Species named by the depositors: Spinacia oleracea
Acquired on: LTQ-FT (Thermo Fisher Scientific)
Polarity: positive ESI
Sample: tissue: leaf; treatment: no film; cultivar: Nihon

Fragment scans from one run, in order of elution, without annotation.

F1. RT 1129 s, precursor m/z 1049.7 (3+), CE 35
masses = np.array([982.6, 985.8, 991.3, 994.9, 1001.8, 1012.6, 1014.7, 1015.8, 1017.9, 1018.6, 1021.6, 1022.5, 1024.3, 1027.7, 1028.6, 1378.9, 1436.7, 1491.6])
heights = np.array([0.122, 0.139, 0.151, 0.155, 0.107, 0.238, 0.306, 0.257, 0.157, 0.302, 0.287, 0.181, 0.246, 1.000, 0.343, 0.137, 0.209, 0.188])

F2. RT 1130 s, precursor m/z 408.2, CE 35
masses = np.array([162.1, 262.0, 279.0, 333.2])
heights = np.array([0.199, 0.438, 1.000, 0.092])

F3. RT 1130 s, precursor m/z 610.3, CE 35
masses = np.array([195.1, 236.2, 365.2, 366.2, 368.2, 397.2, 398.2, 436.1, 448.1, 449.2, 577.3, 578.4])
heights = np.array([0.189, 0.076, 0.144, 0.048, 0.110, 1.000, 0.229, 0.152, 0.963, 0.239, 0.226, 0.092])

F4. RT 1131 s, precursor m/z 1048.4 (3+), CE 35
masses = np.array([963.9, 973.1, 975.4, 979.0, 994.5, 1005.6, 1012.1, 1014.1, 1014.9, 1017.2, 1018.1, 1021.7, 1023.7, 1027.2, 1027.9, 1436.3, 1464.6, 1490.4])
heights = np.array([0.157, 0.167, 0.146, 0.180, 0.255, 0.172, 0.359, 0.202, 0.262, 0.210, 0.461, 0.463, 0.458, 0.430, 1.000, 0.223, 0.153, 0.170])

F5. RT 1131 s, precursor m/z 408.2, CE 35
masses = np.array([162.1, 262.0, 279.1, 333.2])
heights = np.array([0.201, 0.439, 1.000, 0.076])

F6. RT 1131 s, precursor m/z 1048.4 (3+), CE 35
masses = np.array([947.9, 957.8, 960.0, 969.2, 973.1, 991.6, 994.5, 1002.3, 1012.0, 1014.4, 1017.8, 1021.2, 1023.5, 1027.2, 1410.2, 1435.5, 1488.2, 1490.8])
heights = np.array([0.181, 0.164, 0.176, 0.257, 0.242, 0.244, 0.178, 0.169, 0.242, 0.351, 0.545, 0.525, 0.681, 1.000, 0.177, 0.287, 0.170, 0.344])

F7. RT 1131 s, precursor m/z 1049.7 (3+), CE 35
masses = np.array([983.2, 994.8, 1009.0, 1014.5, 1015.3, 1016.1, 1018.2, 1019.0, 1021.3, 1024.2, 1024.9, 1027.5, 1028.2, 1030.5, 1379.0, 1407.4, 1436.8, 1489.1])
heights = np.array([0.231, 0.251, 0.225, 0.231, 0.281, 0.248, 0.666, 0.316, 0.284, 0.569, 0.229, 1.000, 0.704, 0.400, 0.219, 0.189, 0.363, 0.184])

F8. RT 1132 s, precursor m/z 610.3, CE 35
masses = np.array([195.1, 236.1, 365.2, 368.1, 397.2, 398.2, 436.1, 448.2, 449.2, 577.2, 578.3])
heights = np.array([0.160, 0.082, 0.149, 0.121, 0.946, 0.203, 0.147, 1.000, 0.232, 0.254, 0.078])

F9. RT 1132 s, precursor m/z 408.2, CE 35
masses = np.array([162.0, 261.3, 262.0, 279.2, 333.1])
heights = np.array([0.191, 0.055, 0.418, 1.000, 0.079])

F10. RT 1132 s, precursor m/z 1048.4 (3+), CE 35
masses = np.array([957.6, 964.2, 994.3, 995.3, 1002.3, 1008.2, 1012.6, 1014.3, 1015.6, 1017.7, 1018.6, 1021.4, 1022.3, 1023.3, 1024.2, 1027.1, 1028.0, 1436.5])
heights = np.array([0.230, 0.213, 0.262, 0.304, 0.215, 0.216, 0.238, 0.335, 0.381, 0.440, 0.465, 0.492, 0.314, 0.454, 0.497, 1.000, 0.740, 0.330])

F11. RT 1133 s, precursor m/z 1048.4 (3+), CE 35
masses = np.array([963.6, 964.6, 1000.4, 1005.6, 1008.2, 1012.0, 1014.2, 1015.3, 1015.9, 1017.7, 1020.9, 1021.6, 1023.6, 1027.2, 1028.0, 1029.4, 1377.8, 1490.8])
heights = np.array([0.115, 0.123, 0.116, 0.107, 0.182, 0.267, 0.206, 0.147, 0.109, 0.371, 0.114, 0.262, 0.208, 1.000, 0.131, 0.155, 0.170, 0.235])

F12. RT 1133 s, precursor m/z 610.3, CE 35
masses = np.array([195.1, 236.2, 365.2, 366.2, 368.2, 397.2, 398.2, 436.1, 448.1, 449.2, 577.3, 578.3])
heights = np.array([0.176, 0.089, 0.125, 0.045, 0.136, 0.958, 0.226, 0.130, 1.000, 0.228, 0.237, 0.091])

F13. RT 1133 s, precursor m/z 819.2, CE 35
masses = np.array([333.1, 363.2, 495.0, 657.0, 665.8, 679.9, 680.8, 688.2, 730.6, 736.3, 737.1, 744.3, 777.8, 778.5, 786.6, 787.5, 800.8, 801.6])
heights = np.array([0.898, 0.134, 0.671, 0.228, 0.134, 0.619, 0.145, 0.121, 0.158, 0.582, 0.542, 0.291, 0.354, 0.351, 1.000, 0.132, 0.241, 0.189])

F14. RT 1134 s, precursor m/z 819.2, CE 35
masses = np.array([333.1, 495.1, 656.8, 665.7, 666.5, 680.0, 687.8, 722.5, 736.5, 744.6, 769.7, 777.7, 778.5, 786.5, 787.3, 796.1, 801.0, 801.8])
heights = np.array([1.000, 0.643, 0.361, 0.229, 0.125, 0.588, 0.425, 0.131, 0.744, 0.358, 0.173, 0.220, 0.461, 0.661, 0.295, 0.130, 0.380, 0.155])

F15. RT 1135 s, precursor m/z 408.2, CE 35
masses = np.array([162.0, 259.1, 260.2, 261.4, 262.1, 279.2, 333.1])
heights = np.array([0.210, 0.048, 0.103, 0.127, 0.371, 1.000, 0.100])

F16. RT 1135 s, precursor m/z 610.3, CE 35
masses = np.array([195.1, 236.1, 365.2, 366.2, 368.2, 397.2, 398.2, 436.1, 448.2, 449.1, 577.2, 578.3])
heights = np.array([0.176, 0.096, 0.127, 0.048, 0.109, 0.915, 0.202, 0.114, 1.000, 0.215, 0.232, 0.074])

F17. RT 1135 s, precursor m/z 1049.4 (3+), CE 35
masses = np.array([963.9, 973.1, 992.2, 994.8, 1001.0, 1002.5, 1012.7, 1014.4, 1015.4, 1018.1, 1018.8, 1020.0, 1021.8, 1023.7, 1024.7, 1027.6, 1028.4, 1491.2])
heights = np.array([0.319, 0.203, 0.234, 0.486, 0.187, 0.293, 0.168, 0.392, 0.167, 0.426, 0.158, 0.303, 0.464, 0.542, 0.203, 1.000, 0.177, 0.206])

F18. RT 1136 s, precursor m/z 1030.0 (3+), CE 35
masses = np.array([954.7, 966.8, 968.9, 975.1, 975.9, 981.8, 993.2, 998.5, 999.3, 1002.4, 1003.3, 1005.8, 1008.5, 1318.5, 1430.4, 1460.4, 1462.2, 1463.1])
heights = np.array([0.119, 0.133, 0.162, 0.284, 0.143, 0.142, 0.264, 0.202, 0.131, 0.364, 0.120, 0.153, 1.000, 0.115, 0.135, 0.120, 0.202, 0.204])

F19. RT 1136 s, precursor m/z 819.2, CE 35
masses = np.array([333.1, 495.0, 666.0, 679.7, 680.5, 687.7, 722.5, 736.6, 737.6, 744.3, 777.2, 778.0, 786.6, 787.6, 790.9, 794.5, 795.6, 800.9])
heights = np.array([0.534, 0.452, 0.187, 0.466, 0.544, 0.224, 0.218, 0.801, 0.206, 0.375, 0.259, 0.660, 1.000, 0.220, 0.232, 0.302, 0.148, 0.224])

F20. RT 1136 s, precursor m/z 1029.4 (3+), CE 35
masses = np.array([948.3, 952.4, 954.0, 969.5, 973.1, 975.1, 981.8, 993.5, 996.3, 998.8, 999.4, 1002.3, 1008.1, 1009.0, 1345.9, 1349.8, 1431.3, 1462.2])
heights = np.array([0.193, 0.229, 0.298, 0.212, 0.237, 0.397, 0.266, 0.194, 0.323, 0.347, 0.247, 0.520, 1.000, 0.236, 0.240, 0.229, 0.235, 0.330])

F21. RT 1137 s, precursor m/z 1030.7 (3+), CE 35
masses = np.array([952.1, 954.7, 970.0, 973.1, 975.7, 993.3, 997.3, 999.3, 1002.7, 1003.5, 1008.6, 1009.5, 1012.0, 1350.6, 1407.8, 1408.8, 1431.7, 1462.7])
heights = np.array([0.151, 0.125, 0.285, 0.183, 0.382, 0.168, 0.180, 0.228, 0.605, 0.201, 1.000, 0.337, 0.128, 0.121, 0.166, 0.178, 0.164, 0.322])

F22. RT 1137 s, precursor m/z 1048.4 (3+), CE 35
masses = np.array([973.3, 994.7, 996.5, 1003.0, 1008.7, 1012.4, 1014.2, 1015.8, 1017.8, 1018.5, 1021.4, 1023.6, 1024.3, 1027.3, 1028.1, 1406.6, 1436.3, 1491.4])
heights = np.array([0.273, 0.252, 0.225, 0.312, 0.292, 0.216, 0.306, 0.318, 0.571, 0.239, 0.427, 0.289, 0.263, 1.000, 0.674, 0.224, 0.293, 0.248])

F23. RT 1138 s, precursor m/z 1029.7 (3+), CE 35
masses = np.array([946.2, 963.9, 970.0, 973.0, 975.2, 981.4, 992.8, 996.3, 998.9, 1001.6, 1002.3, 1008.3, 1014.3, 1349.3, 1350.3, 1407.4, 1453.7, 1462.1])
heights = np.array([0.150, 0.143, 0.144, 0.142, 0.266, 0.208, 0.169, 0.155, 0.326, 0.157, 0.249, 1.000, 0.149, 0.190, 0.146, 0.153, 0.152, 0.162])

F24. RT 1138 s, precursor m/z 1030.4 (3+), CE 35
masses = np.array([953.0, 954.3, 969.4, 975.7, 991.2, 993.1, 996.4, 999.3, 1002.4, 1003.1, 1005.4, 1008.5, 1009.3, 1350.5, 1407.3, 1408.4, 1462.5, 1463.2])
heights = np.array([0.147, 0.157, 0.217, 0.493, 0.155, 0.175, 0.164, 0.170, 0.335, 0.355, 0.183, 1.000, 0.194, 0.180, 0.154, 0.180, 0.252, 0.144])

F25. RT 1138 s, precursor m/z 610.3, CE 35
masses = np.array([174.1, 195.2, 236.1, 365.2, 366.3, 368.1, 397.2, 398.2, 434.2, 436.1, 437.2, 448.2, 449.3, 577.2, 578.3])
heights = np.array([0.043, 0.199, 0.099, 0.150, 0.065, 0.109, 0.993, 0.307, 0.043, 0.100, 0.041, 1.000, 0.338, 0.242, 0.133])

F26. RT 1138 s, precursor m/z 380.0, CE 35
masses = np.array([310.0, 311.2, 312.0])
heights = np.array([0.097, 0.484, 1.000])

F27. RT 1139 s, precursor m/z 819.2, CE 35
masses = np.array([665.9, 679.6, 680.4, 722.6, 727.1, 736.2, 736.9, 744.4, 768.8, 777.7, 778.5, 786.5, 787.6, 794.7, 795.8, 796.6, 801.1, 802.4])
heights = np.array([0.247, 0.521, 0.452, 0.306, 0.171, 0.464, 0.437, 0.412, 0.165, 0.317, 0.264, 1.000, 0.174, 0.437, 0.150, 0.226, 0.317, 0.148])

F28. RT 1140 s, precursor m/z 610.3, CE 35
masses = np.array([195.2, 236.2, 365.2, 366.2, 368.2, 397.2, 398.2, 436.2, 448.2, 449.1, 577.2, 578.3])
heights = np.array([0.181, 0.079, 0.167, 0.047, 0.102, 1.000, 0.257, 0.126, 0.989, 0.276, 0.236, 0.095])

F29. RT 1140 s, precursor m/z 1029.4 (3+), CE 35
masses = np.array([946.6, 960.4, 975.4, 981.6, 990.9, 992.1, 993.6, 996.7, 999.0, 999.9, 1002.3, 1008.2, 1008.9, 1407.1, 1418.8, 1431.5, 1462.2, 1463.1])
heights = np.array([0.347, 0.229, 0.534, 0.260, 0.226, 0.250, 0.302, 0.275, 0.389, 0.236, 0.683, 1.000, 0.777, 0.369, 0.258, 0.214, 0.364, 0.223])

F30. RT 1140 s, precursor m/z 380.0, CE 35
masses = np.array([310.0, 311.1, 311.9])
heights = np.array([0.096, 0.443, 1.000])

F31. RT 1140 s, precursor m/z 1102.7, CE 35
masses = np.array([372.3, 391.2, 485.2, 486.2, 487.2, 504.2, 607.1, 608.2, 647.3, 648.3, 665.2, 666.2, 892.4, 893.4, 989.5, 1044.4, 1083.8, 1084.5])
heights = np.array([0.048, 0.044, 0.168, 0.241, 0.065, 0.050, 0.095, 0.118, 0.238, 0.297, 0.676, 1.000, 0.091, 0.050, 0.064, 0.236, 0.075, 0.347])

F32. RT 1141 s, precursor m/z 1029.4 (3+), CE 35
masses = np.array([938.0, 944.4, 951.2, 969.4, 975.3, 981.9, 993.2, 996.4, 998.9, 1002.2, 1008.2, 1349.7, 1378.0, 1407.2, 1430.1, 1460.1, 1462.1, 1466.9])
heights = np.array([0.131, 0.142, 0.133, 0.236, 0.265, 0.153, 0.259, 0.284, 0.400, 0.423, 1.000, 0.288, 0.155, 0.253, 0.120, 0.177, 0.351, 0.130])

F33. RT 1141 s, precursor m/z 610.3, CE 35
masses = np.array([195.1, 236.2, 365.2, 366.3, 368.2, 397.2, 398.2, 436.2, 448.2, 449.3, 577.2, 578.3])
heights = np.array([0.186, 0.085, 0.130, 0.057, 0.111, 0.960, 0.242, 0.110, 1.000, 0.233, 0.224, 0.083])

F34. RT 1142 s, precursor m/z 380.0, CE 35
masses = np.array([310.1, 311.2, 312.0])
heights = np.array([0.135, 0.480, 1.000])

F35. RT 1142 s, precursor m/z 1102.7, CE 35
masses = np.array([339.2, 391.2, 485.3, 486.2, 487.1, 536.5, 607.4, 608.3, 647.2, 648.2, 665.2, 666.3, 746.3, 891.6, 893.2, 971.4, 1044.4, 1084.5])
heights = np.array([0.100, 0.065, 0.144, 0.195, 0.074, 0.056, 0.104, 0.065, 0.164, 0.271, 0.635, 1.000, 0.056, 0.052, 0.065, 0.071, 0.233, 0.422])

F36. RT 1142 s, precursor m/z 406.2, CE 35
masses = np.array([259.1, 277.1, 388.2])
heights = np.array([1.000, 0.055, 0.128])

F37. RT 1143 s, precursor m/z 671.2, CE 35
masses = np.array([332.1, 347.1, 509.0])
heights = np.array([0.045, 1.000, 0.436])

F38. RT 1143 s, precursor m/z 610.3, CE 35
masses = np.array([195.2, 236.2, 365.2, 368.1, 397.2, 398.3, 436.1, 448.2, 449.3, 577.2, 578.3])
heights = np.array([0.175, 0.097, 0.121, 0.115, 1.000, 0.208, 0.139, 0.989, 0.215, 0.227, 0.093])

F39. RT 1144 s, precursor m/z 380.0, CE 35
masses = np.array([310.0, 310.9, 311.9])
heights = np.array([0.067, 0.221, 1.000])

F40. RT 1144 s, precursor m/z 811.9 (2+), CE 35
masses = np.array([666.5, 667.5, 680.2, 680.9, 722.9, 728.4, 736.7, 737.4, 788.6, 793.8, 995.3, 1066.3, 1067.4, 1164.4, 1165.4, 1166.6, 1222.5, 1223.5])
heights = np.array([0.333, 0.064, 0.729, 0.464, 0.232, 0.083, 1.000, 0.815, 0.289, 0.149, 0.055, 0.113, 0.072, 0.132, 0.265, 0.215, 0.177, 0.087])

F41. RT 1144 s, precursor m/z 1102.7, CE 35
masses = np.array([339.1, 340.2, 485.3, 486.3, 487.2, 598.1, 607.3, 608.2, 633.3, 647.3, 648.4, 665.3, 666.3, 860.3, 892.5, 989.5, 1044.3, 1084.5])
heights = np.array([0.109, 0.046, 0.125, 0.238, 0.085, 0.048, 0.064, 0.103, 0.058, 0.177, 0.196, 0.689, 1.000, 0.053, 0.101, 0.079, 0.404, 0.305])

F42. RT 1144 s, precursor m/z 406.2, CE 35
masses = np.array([259.1, 277.1, 388.1])
heights = np.array([1.000, 0.052, 0.128])

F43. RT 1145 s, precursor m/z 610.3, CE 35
masses = np.array([195.2, 236.2, 365.2, 366.2, 368.1, 397.2, 398.2, 436.1, 448.2, 449.2, 577.2, 578.3])
heights = np.array([0.172, 0.099, 0.129, 0.047, 0.104, 0.994, 0.259, 0.124, 1.000, 0.232, 0.234, 0.091])

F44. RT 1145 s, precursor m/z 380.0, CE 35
masses = np.array([310.1, 311.2, 312.0])
heights = np.array([0.121, 0.549, 1.000])

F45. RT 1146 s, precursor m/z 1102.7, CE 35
masses = np.array([339.2, 485.3, 486.3, 514.2, 607.3, 608.3, 647.2, 648.2, 665.2, 666.2, 745.4, 875.3, 892.4, 893.3, 971.4, 1044.4, 1083.9, 1084.6])
heights = np.array([0.096, 0.229, 0.325, 0.079, 0.101, 0.086, 0.294, 0.327, 0.812, 1.000, 0.062, 0.060, 0.090, 0.114, 0.091, 0.281, 0.126, 0.395])

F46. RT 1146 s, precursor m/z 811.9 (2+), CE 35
masses = np.array([666.2, 666.9, 680.2, 681.0, 723.1, 728.5, 736.7, 737.4, 788.3, 789.0, 793.6, 1066.4, 1067.4, 1164.5, 1165.5, 1166.4, 1222.5, 1223.5])
heights = np.array([0.245, 0.147, 0.705, 0.537, 0.252, 0.068, 1.000, 0.747, 0.152, 0.189, 0.096, 0.111, 0.060, 0.126, 0.250, 0.142, 0.134, 0.104])

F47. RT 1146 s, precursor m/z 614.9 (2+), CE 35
masses = np.array([213.2, 310.2, 357.2, 407.2, 464.3, 508.8, 557.2, 563.2, 567.3, 648.3, 666.3, 747.3, 765.4, 804.4, 822.4, 872.4, 919.5, 1016.5])
heights = np.array([0.199, 0.590, 0.245, 0.639, 0.434, 0.300, 0.333, 0.387, 0.112, 0.181, 0.653, 0.233, 1.000, 0.199, 0.737, 0.257, 0.565, 0.148])

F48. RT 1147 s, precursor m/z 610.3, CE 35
masses = np.array([195.1, 236.2, 365.2, 366.3, 368.2, 397.2, 398.2, 436.1, 448.2, 449.2, 577.2, 578.2])
heights = np.array([0.184, 0.108, 0.117, 0.046, 0.124, 1.000, 0.230, 0.130, 0.952, 0.198, 0.237, 0.090])

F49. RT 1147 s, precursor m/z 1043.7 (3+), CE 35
masses = np.array([963.8, 968.4, 987.3, 989.0, 994.1, 1005.4, 1008.8, 1012.4, 1018.2, 1019.2, 1022.3, 1023.0, 1427.6, 1428.4, 1458.6, 1480.6, 1482.8, 1483.7])
heights = np.array([0.316, 0.206, 0.209, 0.520, 0.291, 0.203, 0.381, 0.589, 1.000, 0.405, 0.464, 0.206, 0.519, 0.357, 0.212, 0.219, 0.302, 0.219])

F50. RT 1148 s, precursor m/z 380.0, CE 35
masses = np.array([310.1, 311.1, 312.0])
heights = np.array([0.092, 0.322, 1.000])

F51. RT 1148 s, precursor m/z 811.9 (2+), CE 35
masses = np.array([666.2, 667.0, 680.1, 680.9, 723.0, 723.9, 736.6, 737.4, 788.6, 794.1, 995.4, 1065.5, 1066.5, 1164.4, 1165.5, 1166.5, 1222.5, 1223.5])
heights = np.array([0.248, 0.196, 0.722, 0.536, 0.299, 0.088, 1.000, 0.988, 0.282, 0.100, 0.072, 0.085, 0.120, 0.121, 0.311, 0.200, 0.135, 0.122])

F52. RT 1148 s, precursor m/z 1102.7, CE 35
masses = np.array([339.2, 392.1, 485.4, 486.3, 487.3, 536.4, 598.3, 607.4, 608.2, 647.2, 648.2, 665.2, 666.3, 892.3, 893.3, 1043.7, 1044.5, 1084.6])
heights = np.array([0.081, 0.048, 0.111, 0.185, 0.079, 0.046, 0.044, 0.097, 0.077, 0.153, 0.152, 0.600, 1.000, 0.084, 0.089, 0.068, 0.149, 0.248])

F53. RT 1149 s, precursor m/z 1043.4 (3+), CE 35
masses = np.array([961.7, 964.2, 982.6, 983.5, 989.0, 995.2, 1003.2, 1009.4, 1012.0, 1012.8, 1018.4, 1019.5, 1021.9, 1024.2, 1370.8, 1427.7, 1451.3, 1482.8])
heights = np.array([0.244, 0.367, 0.254, 0.253, 0.708, 0.265, 0.562, 0.489, 0.297, 0.272, 1.000, 0.344, 0.448, 0.363, 0.244, 0.490, 0.249, 0.421])

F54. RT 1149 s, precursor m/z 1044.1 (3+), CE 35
masses = np.array([983.2, 989.2, 999.9, 1003.3, 1009.0, 1009.9, 1012.7, 1013.5, 1017.8, 1018.6, 1022.3, 1023.4, 1028.3, 1370.4, 1428.2, 1445.5, 1482.6, 1483.5])
heights = np.array([0.410, 0.888, 0.334, 0.283, 0.576, 0.380, 0.549, 0.292, 0.355, 1.000, 0.476, 0.461, 0.646, 0.334, 0.487, 0.360, 0.372, 0.373])

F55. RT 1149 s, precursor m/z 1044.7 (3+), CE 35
masses = np.array([987.4, 989.5, 993.6, 994.9, 1003.4, 1004.3, 1006.5, 1008.7, 1009.7, 1012.9, 1015.6, 1019.0, 1022.7, 1023.3, 1025.9, 1370.7, 1371.4, 1484.0])
heights = np.array([0.286, 0.406, 0.273, 0.290, 0.304, 0.413, 0.423, 0.274, 0.873, 0.609, 0.301, 1.000, 0.265, 0.487, 0.345, 0.371, 0.360, 0.507])

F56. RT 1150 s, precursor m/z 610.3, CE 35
masses = np.array([195.1, 236.1, 365.2, 366.3, 368.2, 397.2, 398.3, 436.1, 448.2, 449.3, 577.2, 578.3, 592.2])
heights = np.array([0.182, 0.091, 0.141, 0.055, 0.120, 1.000, 0.239, 0.134, 0.994, 0.222, 0.225, 0.103, 0.043])

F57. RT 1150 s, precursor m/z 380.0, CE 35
masses = np.array([310.0, 311.0, 312.0])
heights = np.array([0.088, 0.327, 1.000])

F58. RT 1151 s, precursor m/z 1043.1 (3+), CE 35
masses = np.array([979.5, 983.1, 987.3, 988.9, 995.9, 1003.2, 1008.7, 1012.3, 1013.2, 1015.4, 1017.8, 1018.4, 1022.3, 1370.7, 1428.0, 1445.1, 1452.0, 1483.2])
heights = np.array([0.217, 0.240, 0.190, 0.525, 0.209, 0.271, 0.317, 0.525, 0.290, 0.190, 0.328, 1.000, 0.876, 0.344, 0.271, 0.200, 0.191, 0.477])

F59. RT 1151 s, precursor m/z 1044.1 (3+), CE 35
masses = np.array([964.0, 980.0, 984.5, 986.6, 988.5, 989.5, 1009.3, 1012.5, 1014.6, 1018.3, 1019.0, 1022.8, 1024.6, 1370.0, 1394.6, 1428.0, 1428.8, 1483.1])
heights = np.array([0.554, 0.404, 0.444, 0.397, 0.410, 0.891, 0.604, 0.907, 0.564, 1.000, 0.548, 0.660, 0.466, 0.451, 0.375, 0.448, 0.380, 0.655])

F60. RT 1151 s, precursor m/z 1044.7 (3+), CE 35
masses = np.array([964.7, 979.5, 983.7, 987.6, 989.8, 996.3, 1003.8, 1006.3, 1009.7, 1012.9, 1013.5, 1018.4, 1019.2, 1020.2, 1023.2, 1428.7, 1429.6, 1483.8])
heights = np.array([0.331, 0.228, 0.324, 0.262, 0.863, 0.247, 0.477, 0.239, 0.451, 0.351, 0.353, 0.357, 1.000, 0.241, 0.413, 0.363, 0.238, 0.369])

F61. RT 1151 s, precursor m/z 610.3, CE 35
masses = np.array([195.1, 236.1, 365.2, 366.2, 368.2, 397.2, 398.3, 436.1, 448.1, 449.2, 577.2, 578.2])
heights = np.array([0.166, 0.091, 0.145, 0.049, 0.089, 0.887, 0.237, 0.108, 1.000, 0.249, 0.220, 0.093])

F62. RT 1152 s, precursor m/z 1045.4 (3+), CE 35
masses = np.array([953.7, 978.8, 984.1, 990.2, 990.8, 996.7, 1004.6, 1007.7, 1010.4, 1013.5, 1016.4, 1019.5, 1020.4, 1021.1, 1023.6, 1029.2, 1429.7, 1485.0])
heights = np.array([0.311, 0.225, 0.210, 0.240, 0.199, 0.179, 0.207, 0.272, 0.374, 0.176, 0.210, 1.000, 0.172, 0.368, 0.315, 0.206, 0.501, 0.364])

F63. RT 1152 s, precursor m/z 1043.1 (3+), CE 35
masses = np.array([952.1, 982.6, 983.4, 986.6, 989.3, 999.5, 1003.0, 1003.9, 1012.1, 1018.1, 1018.9, 1022.3, 1361.8, 1370.3, 1427.5, 1428.4, 1445.6, 1483.2])
heights = np.array([0.277, 0.395, 0.329, 0.308, 0.689, 0.310, 0.360, 0.281, 0.327, 1.000, 0.549, 0.501, 0.397, 0.491, 0.457, 0.486, 0.297, 0.391])

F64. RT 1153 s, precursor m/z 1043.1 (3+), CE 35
masses = np.array([973.4, 979.7, 983.0, 986.1, 988.8, 1002.9, 1006.5, 1007.8, 1009.0, 1012.3, 1018.1, 1021.5, 1022.5, 1313.6, 1398.5, 1427.5, 1436.8, 1482.8])
heights = np.array([0.283, 0.293, 0.349, 0.410, 0.765, 0.391, 0.233, 0.230, 0.418, 0.508, 1.000, 0.234, 0.257, 0.272, 0.404, 0.721, 0.222, 0.365])

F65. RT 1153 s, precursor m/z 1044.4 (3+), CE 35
masses = np.array([952.6, 983.2, 988.7, 989.4, 995.5, 1006.7, 1008.9, 1009.8, 1012.6, 1018.6, 1019.5, 1022.5, 1023.4, 1362.0, 1370.9, 1428.4, 1429.3, 1483.4])
heights = np.array([0.415, 0.314, 0.310, 0.537, 0.427, 0.469, 0.472, 0.392, 0.737, 1.000, 0.699, 0.400, 0.393, 0.281, 0.305, 0.466, 0.319, 0.631])

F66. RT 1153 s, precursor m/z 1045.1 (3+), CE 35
masses = np.array([984.0, 987.5, 990.0, 1004.3, 1009.8, 1010.5, 1013.2, 1014.0, 1019.1, 1019.8, 1020.5, 1023.3, 1025.4, 1429.8, 1443.6, 1444.7, 1482.0, 1484.5])
heights = np.array([0.375, 0.328, 1.000, 0.418, 0.503, 0.459, 0.740, 0.410, 0.775, 0.290, 0.357, 0.466, 0.294, 0.568, 0.275, 0.263, 0.285, 0.383])

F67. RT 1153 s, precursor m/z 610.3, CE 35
masses = np.array([195.1, 236.1, 365.2, 366.2, 368.1, 397.2, 398.2, 436.1, 448.2, 449.2, 577.2, 578.2])
heights = np.array([0.200, 0.102, 0.155, 0.049, 0.111, 1.000, 0.260, 0.144, 0.977, 0.250, 0.222, 0.083])

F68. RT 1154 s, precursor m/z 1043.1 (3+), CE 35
masses = np.array([983.3, 989.1, 1003.1, 1006.2, 1008.9, 1012.3, 1014.0, 1018.2, 1019.0, 1022.3, 1024.7, 1370.7, 1427.5, 1428.7, 1474.2, 1482.7, 1483.5, 1492.7])
heights = np.array([0.315, 0.513, 0.226, 0.315, 0.354, 0.478, 0.253, 1.000, 0.430, 0.401, 0.307, 0.345, 0.336, 0.252, 0.233, 0.317, 0.340, 0.236])

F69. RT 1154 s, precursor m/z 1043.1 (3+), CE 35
masses = np.array([934.3, 956.6, 964.0, 979.2, 982.4, 988.8, 994.8, 1002.8, 1008.6, 1012.3, 1018.1, 1022.1, 1370.2, 1389.5, 1427.7, 1429.5, 1480.0, 1482.5])
heights = np.array([0.298, 0.318, 0.336, 0.678, 0.341, 0.445, 0.477, 0.377, 0.626, 0.758, 0.712, 0.975, 0.441, 0.316, 0.685, 0.380, 0.384, 1.000])

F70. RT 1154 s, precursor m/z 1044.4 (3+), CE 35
masses = np.array([958.6, 977.3, 987.6, 989.4, 1003.0, 1004.1, 1009.5, 1012.2, 1012.9, 1017.8, 1018.8, 1019.6, 1022.4, 1023.2, 1428.2, 1481.1, 1483.4, 1484.1])
heights = np.array([0.354, 0.304, 0.310, 0.597, 0.352, 0.299, 0.650, 0.333, 0.559, 0.338, 1.000, 0.580, 0.295, 0.406, 0.424, 0.540, 0.484, 0.333])

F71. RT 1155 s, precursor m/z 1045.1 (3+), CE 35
masses = np.array([959.2, 984.3, 990.0, 995.1, 1004.2, 1009.6, 1010.3, 1013.4, 1019.0, 1020.0, 1023.3, 1371.3, 1429.4, 1446.8, 1475.5, 1483.8, 1484.7, 1494.4])
heights = np.array([0.257, 0.304, 0.566, 0.286, 0.408, 0.663, 0.413, 0.852, 1.000, 0.449, 0.429, 0.337, 0.312, 0.272, 0.271, 0.304, 0.389, 0.275])

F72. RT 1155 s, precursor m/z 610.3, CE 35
masses = np.array([195.1, 236.3, 365.2, 366.3, 368.2, 397.2, 398.3, 436.2, 448.2, 449.2, 577.2, 578.2])
heights = np.array([0.172, 0.086, 0.151, 0.057, 0.105, 0.975, 0.287, 0.124, 1.000, 0.270, 0.241, 0.086])

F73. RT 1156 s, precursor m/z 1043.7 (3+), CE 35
masses = np.array([952.2, 983.2, 988.8, 989.5, 1009.1, 1012.5, 1014.1, 1018.1, 1018.8, 1022.7, 1028.5, 1369.9, 1370.9, 1427.8, 1428.7, 1482.4, 1483.1, 1483.8])
heights = np.array([0.311, 0.478, 0.475, 0.374, 0.981, 1.000, 0.299, 0.661, 0.885, 0.702, 0.310, 0.333, 0.557, 0.677, 0.544, 0.331, 0.391, 0.411])

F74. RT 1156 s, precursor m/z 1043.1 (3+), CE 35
masses = np.array([957.9, 976.8, 982.5, 989.0, 1003.1, 1006.7, 1008.7, 1012.4, 1013.3, 1018.2, 1022.1, 1024.4, 1370.2, 1427.6, 1445.6, 1451.1, 1482.6, 1487.6])
heights = np.array([0.374, 0.279, 0.298, 0.674, 0.600, 0.236, 0.600, 0.632, 0.283, 1.000, 0.274, 0.270, 0.303, 0.417, 0.235, 0.259, 0.528, 0.216])
